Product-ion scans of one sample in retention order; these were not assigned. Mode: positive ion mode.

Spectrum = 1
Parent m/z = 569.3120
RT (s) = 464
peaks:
105.0687 [12]
133.0998 [11]
135.0804 [13]
161.0955 [54]
162.1003 [9]
287.1463 [10]
375.1943 [9]
427.2241 [14]
566.3057 [8]
569.3116 [100]

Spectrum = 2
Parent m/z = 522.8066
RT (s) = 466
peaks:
133.1011 [28]
135.0806 [19]
143.0849 [11]
146.0727 [11]
161.0958 [100]
162.0984 [12]
177.1137 [11]
187.1112 [11]
199.0939 [9]
271.1478 [9]

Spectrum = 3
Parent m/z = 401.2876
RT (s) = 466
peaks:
296.2933 [100]
297.2984 [32]
298.3002 [7]
399.3036 [4]
401.2868 [52]

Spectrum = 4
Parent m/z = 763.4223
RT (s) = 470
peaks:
161.0944 [4]
287.1497 [4]
763.4227 [100]

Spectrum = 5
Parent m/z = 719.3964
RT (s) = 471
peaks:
162.1000 [3]
331.1661 [4]
347.1649 [3]
399.1780 [3]
419.2192 [3]
719.3970 [100]

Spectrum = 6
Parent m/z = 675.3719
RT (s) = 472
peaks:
243.1215 [4]
675.3708 [100]

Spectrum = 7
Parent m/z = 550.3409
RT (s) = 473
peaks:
121.0991 [5]
175.1103 [8]
212.1168 [97]
213.1179 [12]
283.1683 [100]
284.1734 [18]
339.2328 [29]
340.2348 [5]
547.3840 [7]
550.3411 [17]

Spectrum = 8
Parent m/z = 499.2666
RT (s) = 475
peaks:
111.0408 [8]
127.0367 [9]
184.0735 [11]
215.0895 [11]
243.1184 [9]
363.1795 [6]
375.2023 [11]
376.2172 [8]
377.2001 [7]
499.2641 [100]

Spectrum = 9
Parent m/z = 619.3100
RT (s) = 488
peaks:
133.0837 [5]
499.3574 [11]
617.3493 [4]
619.3096 [100]

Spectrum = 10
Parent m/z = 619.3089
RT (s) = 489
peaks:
499.3602 [8]
500.3603 [4]
617.3703 [4]
619.3092 [100]

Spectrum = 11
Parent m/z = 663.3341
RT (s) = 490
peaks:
543.3922 [7]
544.3840 [3]
563.3879 [3]
663.3348 [100]

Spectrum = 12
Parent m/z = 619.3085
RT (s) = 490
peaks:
133.0848 [4]
499.3527 [5]
500.3625 [4]
539.3464 [5]
617.3618 [5]
619.3089 [100]

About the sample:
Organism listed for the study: Homo sapiens
Instrument: maXis
Material: child mattress dust
Health: no asthma
Dataset: Mattress Dust
MassIVE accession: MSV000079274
